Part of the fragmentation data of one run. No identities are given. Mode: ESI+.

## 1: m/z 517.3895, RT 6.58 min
Ion m/z  RA
133.100  41
178.121  40
211.075  56
213.098  42
226.951  45
247.062  40
325.091  54
337.942  47
350.661  52
368.756  40
379.254  38
382.949  42
399.817  39
432.233  42
442.394  44
444.233  39
450.183  41
456.292  43
496.604  43
503.309  42
505.141  38
515.336  100

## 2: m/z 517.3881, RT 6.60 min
Ion m/z  RA
110.036  68
182.149  68
226.958  75
252.234  66
276.179  56
291.190  61
323.142  61
352.807  65
371.425  56
383.163  70
383.463  63
385.180  56
398.938  59
421.171  65
431.170  59
449.205  97
454.174  58
466.921  73
478.224  93
498.497  100
515.169  58
515.336  83

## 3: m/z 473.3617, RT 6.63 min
Ion m/z  RA
127.074  54
128.990  72
135.055  54
162.045  78
191.783  59
207.064  60
284.163  56
288.929  58
291.193  54
315.953  54
346.886  65
375.256  65
384.934  62
387.131  64
395.124  59
399.240  65
403.234  54
405.165  56
415.173  60
432.832  59
449.859  68
471.265  100

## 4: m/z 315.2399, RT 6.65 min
Ion m/z  RA
105.066  55
119.086  65
123.115  51
125.137  59
129.042  57
140.149  56
169.100  60
173.103  67
173.131  63
175.109  55
178.058  78
211.153  55
229.030  54
255.206  88
256.209  54
266.055  79
278.701  61
280.918  55
297.261  67
308.055  71
313.066  62
313.206  100

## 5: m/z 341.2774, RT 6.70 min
Ion m/z  RA
109.096  73
134.093  67
179.860  82
180.111  95
195.101  75
207.096  90
217.207  80
239.119  68
246.162  100
257.064  75
273.115  93
273.188  78
277.174  70
282.909  68
284.213  75
297.876  72
310.870  72
323.117  85
325.223  77
337.101  68
337.242  80
338.908  75

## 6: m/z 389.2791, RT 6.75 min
Ion m/z  RA
150.020  75
160.132  72
171.153  87
187.113  62
200.906  61
204.999  75
223.068  55
234.892  68
245.095  92
259.112  59
263.897  72
264.936  61
277.215  70
278.203  56
312.011  80
314.674  62
346.126  70
349.187  65
380.158  68
386.277  58
387.207  83
387.251  100

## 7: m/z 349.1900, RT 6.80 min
Ion m/z  RA
97.068  37
135.116  37
139.111  43
151.149  48
161.133  37
167.119  37
170.158  46
171.166  45
212.196  42
239.157  39
249.193  59
250.209  37
260.846  40
263.123  49
263.203  37
270.313  50
287.325  43
289.247  37
329.668  43
333.280  100
345.106  56
347.253  45

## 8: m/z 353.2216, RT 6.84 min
Ion m/z  RA
104.872  51
121.063  55
128.960  56
195.064  58
220.143  67
226.187  50
227.125  97
240.903  54
248.100  53
254.136  55
256.887  56
277.144  49
277.180  95
277.211  50
282.903  81
288.917  67
289.182  49
306.105  60
310.157  51
317.241  73
323.194  100
331.303  82

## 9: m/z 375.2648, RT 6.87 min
Ion m/z  RA
57.970  50
88.944  52
146.049  51
153.900  46
169.913  46
196.211  46
221.833  55
235.135  51
255.235  60
261.102  46
263.125  55
266.206  54
267.188  45
278.933  50
287.263  69
288.816  50
288.921  82
289.111  52
326.243  63
365.895  49
373.165  46
373.301  100

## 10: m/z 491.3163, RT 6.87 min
Ion m/z  RA
156.992  74
240.981  61
241.154  63
265.055  60
285.939  58
288.924  100
327.196  73
357.926  77
376.854  60
401.161  61
409.108  81
413.276  58
413.774  66
419.195  61
424.209  68
437.197  68
438.813  69
444.299  65
450.178  58
451.276  74
468.274  63
489.360  79

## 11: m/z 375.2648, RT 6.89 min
Ion m/z  RA
85.936  60
135.118  73
174.938  68
205.079  62
215.136  89
225.123  68
229.075  70
264.926  60
301.147  70
309.863  71
317.905  60
319.243  62
331.320  70
336.217  95
343.963  62
344.214  71
357.690  78
366.710  92
373.167  100
373.201  78
373.248  78
373.279  84

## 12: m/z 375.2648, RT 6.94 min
Ion m/z  RA
144.093  56
145.943  53
176.105  53
205.092  63
220.066  60
221.113  51
264.232  53
267.175  63
283.045  52
292.950  47
300.880  74
308.907  68
313.209  49
318.145  63
319.157  59
330.942  51
336.146  47
348.297  70
351.849  51
355.082  46
370.166  52
373.230  100

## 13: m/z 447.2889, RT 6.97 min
Ion m/z  RA
153.045  77
169.045  87
226.954  68
235.254  100
279.106  68
301.689  80
308.901  83
312.798  77
321.901  68
324.258  72
341.085  72
349.179  77
361.228  80
361.432  93
365.183  80
379.207  70
408.311  82
425.751  73
426.737  73
436.207  73
444.362  90
445.297  82

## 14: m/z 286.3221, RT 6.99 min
Ion m/z  RA
111.117  18
121.056  13
175.080  15
180.129  17
213.155  14
220.932  25
222.925  18
231.025  17
231.185  19
234.141  16
240.184  14
240.999  13
241.092  16
242.221  14
244.923  14
248.166  14
249.183  13
283.970  14
284.141  16
284.168  16
284.294  26
284.330  100

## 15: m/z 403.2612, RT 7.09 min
Ion m/z  RA
149.022  77
212.969  77
237.169  77
245.147  67
246.864  90
277.062  84
307.077  67
308.054  92
317.911  70
319.197  67
333.289  69
337.166  72
341.719  74
353.087  100
353.666  90
357.276  79
359.253  84
381.823  75
388.329  85
400.206  75
400.349  90
401.285  75

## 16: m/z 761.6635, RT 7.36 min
Ion m/z  RA
164.107  9
177.124  9
178.117  16
179.148  7
192.138  8
221.176  9
250.179  8
254.060  9
256.094  10
288.918  14
312.151  8
374.306  20
375.309  10
389.224  12
389.263  17
392.314  100
392.379  13
393.315  30
393.363  9
394.323  17
615.334  8
725.426  9

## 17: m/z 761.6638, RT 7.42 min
Ion m/z  RA
108.043  8
226.955  10
230.874  8
242.922  8
262.176  67
263.179  19
273.184  8
288.936  8
332.193  8
347.189  8
356.265  8
374.301  19
390.268  8
391.242  10
392.312  100
392.406  8
393.311  36
471.151  9
507.311  9
530.138  8
549.794  9
648.003  8

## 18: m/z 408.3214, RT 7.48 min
Ion m/z  RA
123.115  16
133.084  16
167.181  14
195.122  18
214.180  49
215.035  15
242.212  28
243.212  14
256.162  14
270.246  100
270.328  14
271.249  14
299.046  20
303.023  16
317.253  16
321.203  15
335.259  18
336.923  19
343.131  15
369.155  17
386.893  15
406.321  19

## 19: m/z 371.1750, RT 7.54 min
Ion m/z  RA
115.032  69
161.025  57
165.093  100
175.144  62
189.084  68
205.094  57
224.954  60
248.901  68
249.074  51
263.107  68
282.127  51
295.187  54
298.107  53
327.232  60
328.199  59
368.276  57
369.189  68
369.297  59

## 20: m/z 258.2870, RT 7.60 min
Ion m/z  RA
102.090  9
114.008  6
139.113  6
140.100  7
147.115  7
151.943  7
163.113  7
164.151  7
168.039  8
175.081  7
190.167  7
191.035  6
207.172  12
207.762  7
219.095  7
223.128  7
233.900  9
245.162  6
250.934  6
256.191  9
256.262  100
256.304  8

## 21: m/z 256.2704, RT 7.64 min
Ion m/z  RA
91.992  82
102.090  64
109.101  58
111.082  57
161.083  54
176.147  59
184.089  66
186.920  53
188.978  55
189.167  77
197.139  62
200.194  53
203.939  72
204.129  64
214.918  100
221.127  57
223.132  69
227.138  77
230.985  55
231.938  55
236.837  54
238.146  58

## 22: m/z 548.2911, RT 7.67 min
Ion m/z  RA
158.966  51
243.101  36
245.072  38
262.181  31
291.235  42
300.911  31
312.171  32
330.200  34
330.913  34
345.218  38
358.208  35
410.856  33
419.077  41
430.218  35
430.874  38
479.202  30
490.264  38
499.747  30
507.387  32
508.123  32
545.371  100
546.366  77

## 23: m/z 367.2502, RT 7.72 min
Ion m/z  RA
131.085  48
141.853  58
156.142  54
173.122  65
230.002  64
235.906  49
236.004  52
247.103  54
256.061  52
257.138  61
315.898  78
319.840  51
325.222  51
326.173  56
327.144  48
327.231  66
343.882  54
346.220  61
364.278  51
365.198  100
365.228  58
365.264  71

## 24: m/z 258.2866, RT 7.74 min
Ion m/z  RA
123.084  16
123.120  14
132.866  20
134.980  14
147.122  19
158.928  13
166.168  17
178.983  13
179.106  15
213.081  17
215.198  12
223.916  17
249.143  16
256.165  12
256.264  100

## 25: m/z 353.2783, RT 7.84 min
Ion m/z  RA
133.988  26
137.134  31
168.181  35
181.160  31
196.137  30
222.988  28
224.131  28
249.144  40
259.879  40
270.092  28
284.862  26
285.214  26
288.917  26
296.714  26
314.298  29
335.295  28
335.318  31
336.307  33
342.148  31
351.225  31
351.252  100
351.326  33

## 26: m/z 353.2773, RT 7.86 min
Ion m/z  RA
84.048  33
97.064  28
109.107  36
149.125  26
177.164  31
209.151  29
210.186  27
212.187  34
227.126  31
236.022  27
239.200  27
248.243  32
249.147  100
272.879  33
276.944  26
324.371  31
332.305  47
335.293  51
338.345  37
349.779  30
350.353  33
351.217  44

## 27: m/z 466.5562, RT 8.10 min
Ion m/z  RA
158.964  59
183.112  59
188.049  58
197.978  54
218.865  63
268.906  53
317.185  51
336.290  60
350.989  63
353.265  51
354.266  60
356.927  53
365.154  59
367.309  59
392.194  63
416.897  62
417.666  73
447.312  53
463.777  54
464.194  60
464.283  86
464.318  100

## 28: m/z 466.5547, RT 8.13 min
Ion m/z  RA
146.094  69
147.043  78
167.143  75
172.048  88
239.219  71
245.978  71
268.020  68
288.916  100
306.243  63
348.678  71
350.088  81
353.178  90
353.260  63
355.177  88
360.341  83
367.100  76
396.026  64
424.034  64
432.375  64
444.199  76
463.298  64
464.335  71

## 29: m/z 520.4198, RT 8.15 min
Ion m/z  RA
158.964  20
220.896  21
226.949  34
284.143  26
288.196  23
292.186  21
320.882  21
362.263  23
390.257  100
391.267  22
391.340  22
446.320  20
460.135  20
473.856  21
474.198  25
489.812  23
502.380  20
503.421  25
517.372  37
517.814  22
518.324  45
518.832  44

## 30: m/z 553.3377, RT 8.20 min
Ion m/z  RA
111.039  52
169.125  65
190.044  58
191.909  70
226.954  87
235.956  55
271.272  53
288.924  58
296.084  47
341.133  46
354.253  49
417.887  52
418.870  48
419.259  49
441.300  56
497.786  51
503.503  56
518.332  61
518.976  47
551.305  54
551.354  100
551.397  48

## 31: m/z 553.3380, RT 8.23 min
Ion m/z  RA
130.074  62
135.903  67
171.038  79
226.957  59
237.101  81
237.907  60
253.191  59
259.005  68
297.178  70
351.241  63
369.886  60
374.166  59
405.320  63
427.271  68
441.190  100
452.392  73
477.103  68
483.562  63
537.516  60
548.151  62
551.350  75
551.643  70

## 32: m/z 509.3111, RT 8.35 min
Ion m/z  RA
158.071  45
226.951  80
266.070  42
288.922  95
295.147  45
304.903  100
306.951  41
326.901  41
331.185  47
342.168  40
353.097  42
368.159  45
368.311  44
371.163  63
373.906  43
376.318  52
465.127  41
467.796  51
478.866  51
483.511  42
507.130  42
507.327  89

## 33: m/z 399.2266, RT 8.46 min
Ion m/z  RA
98.975  70
125.058  62
145.105  64
147.128  92
196.953  76
223.227  67
225.030  71
247.940  67
264.313  67
281.217  68
288.929  92
294.709  74
299.164  68
299.236  68
322.207  67
340.179  70
342.185  86
355.295  65
364.252  79
373.268  100
391.684  77
397.312  74

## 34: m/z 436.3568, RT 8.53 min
Ion m/z  RA
151.804  7
154.202  6
187.085  5
226.220  8
227.218  5
242.209  27
243.216  8
248.204  6
265.772  5
269.924  6
270.115  7
270.241  100
271.245  25
272.076  5
309.992  5
339.291  5
351.171  5
371.163  5
394.098  5
395.292  5
404.860  5
433.286  6

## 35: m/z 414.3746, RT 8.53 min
Ion m/z  RA
83.114  4
106.089  5
171.136  7
203.068  4
215.179  4
224.260  5
227.198  8
231.975  6
232.191  8
242.212  16
243.215  7
249.148  4
269.790  4
270.242  100
271.246  19
288.253  7
288.918  4
289.253  7
307.820  5
394.193  4
396.340  4
397.364  4

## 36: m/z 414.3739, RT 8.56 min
Ion m/z  RA
171.136  4
214.180  18
215.180  4
226.214  3
227.202  4
232.191  6
242.211  8
270.243  100
271.246  20
272.250  4
288.254  9
289.256  3
396.342  6

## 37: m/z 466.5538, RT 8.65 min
Ion m/z  RA
84.018  75
123.121  80
135.055  75
190.895  65
194.931  75
198.021  80
259.137  70
275.130  68
288.925  75
311.900  78
320.662  77
351.714  72
371.158  88
375.873  100
401.292  87
402.796  72
408.990  80
421.217  68
446.750  75
463.231  70
464.354  82
464.516  70

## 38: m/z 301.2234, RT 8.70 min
Ion m/z  RA
60.948  32
110.108  28
123.114  30
155.184  34
159.118  30
166.981  40
196.174  28
197.067  30
221.166  30
223.197  34
239.231  30
240.244  49
255.914  35
257.248  48
258.249  100
258.277  48
259.707  28
269.168  27
275.255  48
276.262  53
299.127  28
299.363  37

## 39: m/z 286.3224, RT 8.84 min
Ion m/z  RA
90.978  4
102.089  3
120.033  4
122.056  3
137.961  3
175.011  4
184.894  4
185.889  3
197.022  3
220.935  5
235.751  3
235.784  7
236.164  3
243.976  3
244.246  4
259.979  3
262.843  4
263.811  3
268.297  4
272.170  5
273.156  3
284.294  100

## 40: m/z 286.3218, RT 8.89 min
Ion m/z  RA
139.107  6
158.125  8
167.064  6
189.091  8
209.190  6
213.167  8
220.936  10
223.935  6
236.167  7
239.808  5
240.187  6
244.266  6
249.148  6
264.122  10
268.293  6
270.915  6
284.141  7
284.293  100

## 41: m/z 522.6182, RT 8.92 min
Ion m/z  RA
110.978  64
137.096  76
145.070  95
163.114  71
196.088  81
202.100  92
218.926  64
221.113  71
261.964  83
270.313  71
323.749  100
333.979  63
340.895  63
382.846  76
390.279  68
402.118  68
408.757  64
435.887  68
455.317  98
503.320  80
507.934  64
520.473  80

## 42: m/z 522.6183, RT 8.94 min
Ion m/z  RA
141.097  64
175.106  47
185.900  47
195.070  53
270.312  84
271.256  48
295.294  56
298.352  48
377.240  70
408.311  49
437.354  61
437.667  67
453.239  51
467.310  50
472.469  70
479.942  50
515.582  50
518.346  47
519.302  53
519.339  50
520.355  48
520.551  100

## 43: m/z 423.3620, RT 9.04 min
Ion m/z  RA
135.120  37
141.958  36
172.004  32
191.038  46
191.148  35
226.956  31
232.924  39
233.055  33
245.063  37
263.140  40
284.272  33
288.918  100
322.061  36
329.846  38
341.200  33
346.228  33
353.295  34
360.252  31
386.170  52
418.775  42
419.133  32
421.326  33

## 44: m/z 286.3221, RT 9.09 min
Ion m/z  RA
98.013  42
114.965  40
139.896  31
157.973  39
190.006  40
190.997  43
207.891  35
213.166  38
220.937  69
222.859  36
225.905  41
231.175  48
261.303  39
268.291  54
270.951  40
273.123  30
284.295  100
284.333  32

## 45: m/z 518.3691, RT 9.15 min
Ion m/z  RA
158.969  82
166.167  76
208.057  60
209.092  54
226.950  66
227.952  57
253.053  54
259.925  73
270.319  72
276.144  76
277.143  61
350.178  54
371.165  61
437.174  55
445.199  67
457.229  63
457.378  57
474.468  97
475.500  52
515.178  55
515.351  36
516.350  100

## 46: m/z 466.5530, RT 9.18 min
Ion m/z  RA
153.012  91
200.958  67
226.954  100
242.281  74
243.286  71
252.314  67
253.209  76
268.963  69
274.295  88
276.194  71
293.334  81
307.268  79
329.101  71
333.193  69
343.740  69
356.289  69
358.042  78
385.230  76
425.147  88
430.299  74
446.885  69
463.227  74

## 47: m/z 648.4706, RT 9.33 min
Ion m/z  RA
158.963  61
190.138  48
197.009  57
208.078  56
226.956  100
306.913  56
308.882  55
311.290  61
365.940  52
369.141  60
378.901  67
379.924  50
387.243  53
395.308  53
415.917  50
424.895  56
442.903  51
507.746  52
508.818  51
509.199  53
516.884  49
645.505  65

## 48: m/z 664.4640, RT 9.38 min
Ion m/z  RA
218.933  44
226.948  69
255.930  37
268.864  40
277.176  50
305.206  41
311.302  44
320.859  56
352.102  36
352.920  37
390.254  46
430.909  39
463.187  50
520.916  36
524.815  38
592.823  39
614.796  36
621.530  36
660.561  37
661.242  39
661.938  44
662.460  100

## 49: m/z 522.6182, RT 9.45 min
Ion m/z  RA
133.080  62
223.117  55
242.285  57
270.313  61
305.943  59
320.865  100
320.933  58
325.839  68
349.229  61
388.860  65
407.879  62
463.021  59
480.398  78
481.188  74
489.306  86
496.103  57
496.281  77
511.782  59
514.288  74
519.818  62
520.468  65
520.567  59

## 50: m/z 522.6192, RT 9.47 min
Ion m/z  RA
218.922  64
243.178  71
270.317  97
271.324  71
272.696  70
291.693  60
318.904  60
320.856  62
334.957  62
350.093  74
356.083  67
386.302  64
388.860  100
395.734  64
413.266  60
413.805  75
472.251  70
485.002  75
489.804  67
506.655  68
520.541  78
521.080  60

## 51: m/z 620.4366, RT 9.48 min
Ion m/z  RA
226.952  57
263.149  82
288.913  66
305.130  58
320.192  68
380.291  78
400.829  58
416.870  80
436.276  65
456.854  68
482.854  66
528.781  92
566.883  66
609.409  94
613.357  77
617.485  100
617.855  65
617.926  63
618.360  71
618.432  80
618.483  62
618.919  58

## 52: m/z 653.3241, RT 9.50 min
Ion m/z  RA
226.950  54
450.279  39
451.211  72
465.226  33
503.243  65
507.272  53
508.280  49
535.257  46
536.264  34
537.247  47
551.252  32
552.273  44
553.268  33
562.258  31
579.258  70
580.265  40
594.272  36
607.542  35
620.413  100
620.917  51
635.283  36
650.433  42

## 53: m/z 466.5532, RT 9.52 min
Ion m/z  RA
135.055  3
170.941  3
223.099  3
242.210  20
242.284  3
243.215  3
262.882  3
270.242  31
271.247  9
275.229  3
276.839  3
277.121  3
291.748  4
331.221  3
359.403  3
409.699  3
426.979  3
430.440  3
445.191  3
464.370  100
464.441  3
464.891  3

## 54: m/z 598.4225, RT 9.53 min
Ion m/z  RA
156.102  68
158.973  56
221.186  56
226.950  59
276.154  67
285.158  46
303.228  56
331.166  48
362.931  100
375.186  59
417.233  57
464.375  38
482.447  48
506.996  65
562.368  55
584.799  49
595.847  52
595.909  56
596.376  52
596.418  48

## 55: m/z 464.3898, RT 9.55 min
Ion m/z  RA
112.994  5
167.860  4
207.020  5
213.268  4
215.249  5
242.211  100
242.255  4
243.218  14
244.217  6
262.176  6
270.242  54
271.245  14
272.260  5
276.069  4
292.226  5
298.277  26
300.066  5
329.016  4
334.227  4
370.886  5
409.301  4
423.316  6

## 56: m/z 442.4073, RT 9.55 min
Ion m/z  RA
106.017  5
114.839  6
177.214  5
198.184  9
199.191  6
200.169  5
227.197  12
241.089  6
242.212  100
243.215  36
244.214  5
254.246  5
260.222  12
261.234  5
268.839  5
270.243  55
271.248  27
288.251  9
298.275  35
387.732  5
406.211  5
440.385  5

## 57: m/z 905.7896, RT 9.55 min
Ion m/z  RA
95.979  5
157.081  4
190.942  4
226.953  14
230.043  5
237.168  4
242.208  11
242.931  4
243.212  5
270.243  8
298.275  5
353.393  4
398.896  5
462.320  5
463.254  4
464.371  100
465.373  30
466.375  9
467.541  4
471.103  4
507.378  4
537.830  4

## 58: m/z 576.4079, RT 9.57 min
Ion m/z  RA
158.982  57
166.098  79
187.952  81
220.926  63
230.121  68
298.325  65
306.899  74
334.863  78
340.686  75
354.299  57
372.169  76
438.871  63
439.144  60
465.355  57
488.357  58
533.253  60
560.181  56
565.904  57
566.387  65
573.337  67
574.441  69
574.895  100

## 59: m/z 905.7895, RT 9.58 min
Ion m/z  RA
226.952  21
242.210  17
243.228  6
270.247  6
298.285  10
298.875  7
321.212  6
410.308  7
430.906  9
431.916  7
454.193  8
464.371  100
465.378  42
465.446  8
477.240  7
516.726  7
524.827  7
649.355  7
702.872  10
770.854  12
771.864  9
901.383  8

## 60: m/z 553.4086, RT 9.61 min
Ion m/z  RA
90.975  53
158.964  63
220.934  65
226.959  59
253.108  46
268.304  100
277.183  47
282.315  45
352.887  55
376.196  55
386.365  58
415.880  56
441.332  67
486.361  45
511.022  65
513.054  47
525.071  72
534.557  45
538.401  56
551.374  62
551.629  91
551.898  51

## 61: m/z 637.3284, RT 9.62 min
Ion m/z  RA
226.949  50
226.980  36
253.098  33
295.153  34
295.861  33
362.928  54
430.907  41
473.250  59
476.241  38
477.233  54
498.903  41
531.259  32
545.255  40
549.284  33
559.268  100
560.268  61
566.892  34
570.850  34
573.251  51
587.258  76
588.257  47
619.285  81

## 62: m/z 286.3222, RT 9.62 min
Ion m/z  RA
186.000  72
190.041  74
212.884  92
235.894  76
243.887  74
262.034  88
268.300  74
284.289  100
284.328  86

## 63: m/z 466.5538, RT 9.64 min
Ion m/z  RA
140.073  4
155.075  4
192.035  4
214.178  34
215.179  4
242.134  5
242.213  18
242.283  7
243.210  7
270.243  9
270.313  4
275.893  4
298.277  16
326.307  4
329.012  5
334.237  4
367.315  4
367.373  5
394.019  4
460.181  5
464.324  4
464.371  100

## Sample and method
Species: Cyanobacteria
Mass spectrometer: maXis
Preparation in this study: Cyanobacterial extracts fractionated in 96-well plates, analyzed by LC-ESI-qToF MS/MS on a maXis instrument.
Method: LC-ESI-qToF MS/MS, maXis
Data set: Cyanobacteria
